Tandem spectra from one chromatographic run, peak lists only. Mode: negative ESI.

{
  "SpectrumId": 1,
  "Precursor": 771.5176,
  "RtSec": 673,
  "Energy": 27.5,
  "peaks": {"168.044": 6, "279.233": 100, "280.236": 72, "283.264": 36, "284.268": 24}
}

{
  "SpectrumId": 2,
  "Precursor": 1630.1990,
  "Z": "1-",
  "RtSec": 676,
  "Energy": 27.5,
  "peaks": {"238.233": 18, "239.423": 17, "256.687": 20, "279.207": 21, "279.232": 100, "280.236": 28, "280.947": 18, "283.264": 56, "314.040": 20, "450.524": 22, "479.843": 21, "623.039": 26, "1062.601": 26}
}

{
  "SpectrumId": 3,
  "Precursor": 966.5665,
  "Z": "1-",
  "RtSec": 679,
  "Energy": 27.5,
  "peaks": {"91.975": 14, "112.987": 100}
}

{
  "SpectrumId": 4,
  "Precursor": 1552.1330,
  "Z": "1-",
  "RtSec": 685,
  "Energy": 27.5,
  "peaks": {"138.142": 4, "170.579": 4, "180.474": 5, "256.330": 6, "259.244": 12, "283.264": 58, "284.264": 8, "288.353": 8, "303.233": 100, "304.236": 24, "312.226": 7, "347.656": 6, "358.000": 7, "766.541": 10, "767.543": 13, "940.533": 8, "1045.281": 8}
}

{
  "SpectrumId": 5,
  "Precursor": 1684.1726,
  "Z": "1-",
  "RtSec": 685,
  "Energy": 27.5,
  "peaks": {"177.711": 16, "194.218": 15, "207.905": 17, "246.468": 18, "260.938": 19, "268.551": 18, "279.232": 100, "282.693": 18, "283.264": 25, "441.061": 22}
}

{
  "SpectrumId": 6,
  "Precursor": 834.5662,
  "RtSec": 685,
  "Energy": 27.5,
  "peaks": {"91.973": 7, "259.242": 9, "279.233": 6, "280.237": 8, "281.240": 5, "283.237": 4, "283.266": 33, "303.233": 100, "327.234": 16, "480.313": 5}
}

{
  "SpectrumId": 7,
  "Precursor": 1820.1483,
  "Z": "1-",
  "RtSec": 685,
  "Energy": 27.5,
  "peaks": {"167.167": 60, "225.851": 70, "254.622": 67, "446.639": 93, "835.452": 95, "949.231": 100}
}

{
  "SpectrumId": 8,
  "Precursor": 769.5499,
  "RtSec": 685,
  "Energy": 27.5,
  "peaks": {"71.013": 22, "91.977": 100, "283.266": 40, "284.269": 61, "303.232": 75, "304.236": 96, "305.240": 99, "306.242": 42, "518.814": 30}
}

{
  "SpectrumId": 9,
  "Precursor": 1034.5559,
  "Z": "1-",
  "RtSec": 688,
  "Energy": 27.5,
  "peaks": {"91.975": 14, "112.987": 100, "180.974": 8}
}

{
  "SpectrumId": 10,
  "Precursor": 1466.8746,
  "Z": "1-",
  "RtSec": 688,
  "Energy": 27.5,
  "peaks": {"130.907": 20, "158.047": 25, "306.084": 100, "638.721": 26, "850.870": 25, "1466.865": 67}
}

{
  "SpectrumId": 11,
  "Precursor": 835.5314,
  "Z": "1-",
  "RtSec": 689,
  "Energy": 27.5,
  "peaks": {"91.974": 70, "180.868": 15, "196.039": 17, "283.265": 26, "284.271": 26, "303.233": 100, "304.236": 84, "327.234": 19, "354.273": 16, "482.931": 17, "739.444": 21, "749.638": 22}
}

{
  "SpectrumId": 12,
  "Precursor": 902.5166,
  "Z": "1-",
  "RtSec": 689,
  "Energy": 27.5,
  "peaks": {"91.973": 38, "283.265": 40, "303.233": 100, "594.511": 11, "766.541": 18}
}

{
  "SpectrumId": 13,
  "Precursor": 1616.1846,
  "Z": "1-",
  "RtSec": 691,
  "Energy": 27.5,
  "peaks": {"129.470": 5, "165.340": 5, "194.309": 6, "235.652": 7, "257.204": 7, "279.233": 100, "283.264": 30, "444.936": 6, "516.146": 7, "617.295": 8, "770.569": 27}
}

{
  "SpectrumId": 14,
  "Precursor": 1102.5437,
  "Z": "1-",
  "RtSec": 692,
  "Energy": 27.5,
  "peaks": {"91.972": 14, "91.979": 9, "112.987": 100, "180.974": 16, "248.961": 10, "249.772": 6, "266.040": 6, "282.306": 6, "304.853": 6, "338.374": 6, "435.512": 5, "691.545": 6}
}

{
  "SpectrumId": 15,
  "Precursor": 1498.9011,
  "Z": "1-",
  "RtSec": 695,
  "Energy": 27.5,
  "peaks": {"174.988": 24, "260.813": 22, "306.085": 89, "581.896": 25, "582.390": 24, "1004.361": 33, "1498.893": 100}
}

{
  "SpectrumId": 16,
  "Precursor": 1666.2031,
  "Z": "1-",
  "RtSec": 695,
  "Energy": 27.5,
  "peaks": {"138.496": 10, "147.787": 10, "172.535": 13, "204.230": 14, "256.731": 14, "279.233": 100, "280.237": 33, "283.264": 99, "285.260": 28, "313.998": 16, "329.249": 90, "330.253": 34, "444.618": 17, "619.724": 20, "628.069": 21, "706.781": 20, "718.291": 18, "723.711": 22, "770.568": 30, "771.563": 24, "820.594": 23, "821.586": 23, "1492.461": 20}
}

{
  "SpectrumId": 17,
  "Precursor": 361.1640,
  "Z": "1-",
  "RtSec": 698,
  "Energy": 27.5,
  "peaks": {"86.028": 8, "88.910": 8, "90.043": 8, "91.974": 32, "97.881": 9, "220.149": 11, "221.155": 79, "236.106": 100, "293.174": 19}
}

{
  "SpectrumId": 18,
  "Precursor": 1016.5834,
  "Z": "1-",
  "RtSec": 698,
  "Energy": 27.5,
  "peaks": {"91.973": 7, "91.979": 5, "112.987": 100}
}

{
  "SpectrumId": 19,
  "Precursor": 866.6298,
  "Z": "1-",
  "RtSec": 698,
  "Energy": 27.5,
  "peaks": {"91.978": 11, "331.264": 100, "474.336": 5, "492.346": 11, "806.610": 5}
}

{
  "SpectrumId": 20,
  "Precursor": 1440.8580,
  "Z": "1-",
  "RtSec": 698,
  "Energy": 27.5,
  "peaks": {"306.083": 100, "607.845": 17, "716.938": 17, "1133.770": 38, "1322.694": 16, "1440.855": 93}
}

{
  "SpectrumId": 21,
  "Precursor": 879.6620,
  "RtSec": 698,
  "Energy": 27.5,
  "peaks": {"75.934": 5, "78.960": 19, "91.974": 27, "168.044": 54, "283.266": 16, "315.220": 6, "329.251": 15, "621.573": 7, "819.639": 100}
}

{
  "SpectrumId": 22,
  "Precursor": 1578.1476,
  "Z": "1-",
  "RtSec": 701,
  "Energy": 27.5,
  "peaks": {"111.353": 4, "113.544": 4, "124.095": 5, "164.863": 5, "169.224": 6, "279.233": 100, "280.237": 25, "283.265": 28, "284.270": 10, "458.548": 9, "480.308": 10, "586.871": 8, "742.536": 13, "759.930": 9, "1134.514": 10}
}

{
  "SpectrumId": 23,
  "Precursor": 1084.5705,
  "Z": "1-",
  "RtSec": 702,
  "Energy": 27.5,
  "peaks": {"76.351": 8, "90.684": 7, "91.978": 23, "112.987": 100, "148.782": 7, "180.974": 11, "261.602": 8}
}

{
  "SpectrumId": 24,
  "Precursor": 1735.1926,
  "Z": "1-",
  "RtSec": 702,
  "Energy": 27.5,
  "peaks": {"353.704": 65, "382.542": 66, "428.878": 82, "589.435": 76, "1057.492": 100, "1516.483": 95}
}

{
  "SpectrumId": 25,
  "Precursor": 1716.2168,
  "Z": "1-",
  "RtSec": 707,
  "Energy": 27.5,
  "peaks": {"283.265": 65, "284.268": 12, "285.259": 22, "329.249": 100, "330.251": 17, "360.800": 4, "508.343": 12, "575.990": 4, "606.271": 4, "724.384": 5, "820.587": 26, "821.588": 17, "1256.021": 5, "1446.995": 7}
}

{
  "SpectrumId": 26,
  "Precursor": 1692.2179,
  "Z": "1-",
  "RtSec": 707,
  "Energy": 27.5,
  "peaks": {"168.044": 7, "233.970": 4, "283.265": 81, "283.430": 5, "284.268": 16, "285.260": 14, "305.248": 100, "306.253": 19, "329.249": 77, "330.254": 17, "412.602": 6, "508.342": 19, "509.506": 6, "796.593": 25, "797.590": 14, "820.595": 24, "821.596": 18, "1126.305": 7, "1518.535": 9}
}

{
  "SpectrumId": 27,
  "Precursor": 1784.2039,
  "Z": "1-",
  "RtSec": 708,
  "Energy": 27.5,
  "peaks": {"146.574": 27, "151.994": 30, "152.875": 27, "155.588": 29, "170.585": 33, "237.395": 39, "306.176": 43, "329.250": 100, "366.742": 47, "395.508": 46, "558.889": 48, "592.775": 55, "1222.121": 71}
}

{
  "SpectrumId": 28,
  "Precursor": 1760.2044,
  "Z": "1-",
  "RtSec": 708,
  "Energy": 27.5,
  "peaks": {"163.937": 42, "179.380": 43, "250.920": 50, "283.265": 100, "285.258": 45, "287.487": 50, "305.249": 98, "321.732": 54, "329.248": 76, "330.257": 55}
}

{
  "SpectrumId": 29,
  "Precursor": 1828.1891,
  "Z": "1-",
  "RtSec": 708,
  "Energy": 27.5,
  "peaks": {"245.013": 71, "268.791": 75, "343.699": 83, "376.685": 76, "543.084": 81, "577.599": 96, "909.573": 100, "1059.623": 96}
}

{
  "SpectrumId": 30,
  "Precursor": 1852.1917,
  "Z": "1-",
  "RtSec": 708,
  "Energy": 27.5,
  "peaks": {"145.866": 43, "263.307": 62, "314.031": 62, "329.252": 68, "524.213": 71, "551.564": 100, "554.510": 63, "565.500": 83, "914.278": 86}
}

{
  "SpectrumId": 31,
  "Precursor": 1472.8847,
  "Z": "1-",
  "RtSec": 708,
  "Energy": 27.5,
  "peaks": {"157.054": 46, "159.799": 43, "306.084": 82, "1472.868": 100}
}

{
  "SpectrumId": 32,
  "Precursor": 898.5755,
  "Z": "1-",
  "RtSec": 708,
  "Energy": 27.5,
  "peaks": {"91.973": 62, "91.980": 23, "112.987": 100, "224.173": 16}
}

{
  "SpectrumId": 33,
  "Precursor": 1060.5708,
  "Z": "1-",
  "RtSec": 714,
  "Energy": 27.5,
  "peaks": {"91.973": 20, "91.979": 15, "112.987": 100, "159.112": 7, "345.386": 6, "509.654": 7}
}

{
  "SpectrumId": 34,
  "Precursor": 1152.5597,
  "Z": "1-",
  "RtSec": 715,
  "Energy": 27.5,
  "peaks": {"91.972": 13, "91.978": 19, "112.987": 100, "120.088": 9, "159.853": 9, "180.974": 9, "215.008": 9, "362.375": 10, "744.419": 9}
}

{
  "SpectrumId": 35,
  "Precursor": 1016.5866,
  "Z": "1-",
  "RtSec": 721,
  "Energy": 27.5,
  "peaks": {"71.937": 8, "112.987": 100, "271.791": 8, "350.807": 8}
}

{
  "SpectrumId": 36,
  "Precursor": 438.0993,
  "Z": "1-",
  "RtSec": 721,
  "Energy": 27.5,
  "peaks": {"50.490": 46, "55.618": 50, "59.603": 45, "67.221": 40, "72.465": 46, "91.975": 100, "125.344": 55, "243.335": 50, "336.890": 53, "376.645": 52}
}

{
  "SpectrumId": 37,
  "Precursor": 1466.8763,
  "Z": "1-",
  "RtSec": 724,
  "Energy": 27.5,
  "peaks": {"107.972": 24, "217.895": 31, "306.083": 100, "493.117": 29, "574.333": 28, "625.073": 32, "651.993": 36, "1466.874": 66}
}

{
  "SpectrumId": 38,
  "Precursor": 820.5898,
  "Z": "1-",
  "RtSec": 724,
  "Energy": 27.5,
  "peaks": {"79.939": 15, "91.974": 66, "102.112": 17, "283.264": 100, "285.258": 40, "329.248": 94, "331.265": 63, "358.894": 19, "549.307": 18}
}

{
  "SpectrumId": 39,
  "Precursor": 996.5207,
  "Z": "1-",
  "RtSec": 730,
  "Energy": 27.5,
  "peaks": {"91.972": 36, "91.978": 82, "112.987": 56, "272.757": 23, "283.265": 43, "329.249": 100, "413.319": 22, "519.926": 20, "792.556": 25, "838.049": 23}
}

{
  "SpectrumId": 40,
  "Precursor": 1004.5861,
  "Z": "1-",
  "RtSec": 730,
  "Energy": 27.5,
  "peaks": {"91.975": 75, "112.987": 100, "272.232": 14, "745.860": 19}
}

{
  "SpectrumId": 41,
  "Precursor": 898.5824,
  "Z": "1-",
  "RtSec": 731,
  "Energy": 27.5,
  "peaks": {"79.868": 13, "91.977": 68, "112.987": 100, "227.959": 15, "261.930": 16, "521.200": 17, "704.395": 20}
}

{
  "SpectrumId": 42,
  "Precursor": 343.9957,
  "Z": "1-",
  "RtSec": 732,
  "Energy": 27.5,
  "peaks": {"91.975": 100, "114.085": 25, "227.985": 38, "256.015": 46, "300.005": 82, "343.995": 58}
}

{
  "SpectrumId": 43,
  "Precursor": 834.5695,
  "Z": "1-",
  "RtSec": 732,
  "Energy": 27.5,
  "peaks": {"91.976": 25, "110.078": 10, "285.260": 17, "327.234": 23, "329.249": 100, "371.017": 14, "522.324": 15}
}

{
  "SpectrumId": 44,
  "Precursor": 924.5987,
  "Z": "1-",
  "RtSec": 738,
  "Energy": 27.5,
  "peaks": {"91.976": 67, "101.090": 18, "112.987": 100, "130.144": 15, "755.835": 19}
}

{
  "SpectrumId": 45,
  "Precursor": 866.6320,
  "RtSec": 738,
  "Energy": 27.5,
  "peaks": {"68.975": 10, "71.932": 9, "91.975": 51, "303.234": 100, "303.346": 12, "331.266": 12, "357.281": 23, "520.382": 13, "750.891": 12}
}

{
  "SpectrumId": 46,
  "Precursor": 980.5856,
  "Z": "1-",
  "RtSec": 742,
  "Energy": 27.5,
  "peaks": {"91.977": 49, "112.987": 100, "261.831": 14, "529.772": 15, "641.050": 16}
}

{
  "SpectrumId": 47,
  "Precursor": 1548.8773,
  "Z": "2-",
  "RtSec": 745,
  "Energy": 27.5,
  "peaks": {"306.083": 22, "328.065": 13, "970.726": 6, "1173.802": 20, "1480.889": 100, "1481.900": 7, "1502.868": 4}
}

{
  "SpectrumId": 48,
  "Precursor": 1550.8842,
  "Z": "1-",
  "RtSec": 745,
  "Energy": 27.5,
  "peaks": {"113.025": 7, "143.035": 6, "158.047": 8, "167.444": 8, "215.493": 8, "218.068": 7, "223.897": 8, "303.233": 25, "306.083": 61, "307.086": 9, "309.623": 8, "328.065": 24, "506.979": 12, "622.581": 10, "622.696": 11, "627.039": 11, "638.049": 10, "936.409": 11, "1066.522": 11, "1067.912": 13, "1086.221": 11, "1175.822": 16, "1339.044": 12, "1481.888": 24, "1482.895": 100, "1546.775": 13}
}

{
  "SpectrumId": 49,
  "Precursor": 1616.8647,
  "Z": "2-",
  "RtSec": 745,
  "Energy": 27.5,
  "peaks": {"303.233": 7, "306.083": 25, "328.066": 7, "372.068": 5, "553.619": 6, "652.567": 6, "1173.802": 16, "1350.012": 8, "1480.892": 100, "1481.875": 11, "1524.856": 11, "1568.828": 7}
}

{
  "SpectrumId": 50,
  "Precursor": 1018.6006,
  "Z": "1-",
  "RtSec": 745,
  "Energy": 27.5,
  "peaks": {"91.972": 14, "91.978": 14, "112.987": 100, "178.819": 7, "209.093": 8, "554.648": 9, "595.266": 9, "652.000": 9, "783.674": 8, "815.895": 8}
}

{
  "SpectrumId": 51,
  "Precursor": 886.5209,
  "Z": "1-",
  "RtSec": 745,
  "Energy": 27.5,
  "peaks": {"91.974": 17, "118.071": 4, "204.051": 5, "303.233": 100, "306.133": 4, "443.517": 5, "446.308": 5, "464.314": 13, "750.544": 18}
}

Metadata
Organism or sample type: Mus musculus
Acquired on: Thermo Q Exactive Orbitrap
Medium: high-fat diet
Treatment: dimethyl fumarate
Material: blood plasma
Run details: chromatography: Reversed phase; Thermo Acclaim C30 (150 x 2.1mm,3um); sample source: Plasma; diet: HFD
Data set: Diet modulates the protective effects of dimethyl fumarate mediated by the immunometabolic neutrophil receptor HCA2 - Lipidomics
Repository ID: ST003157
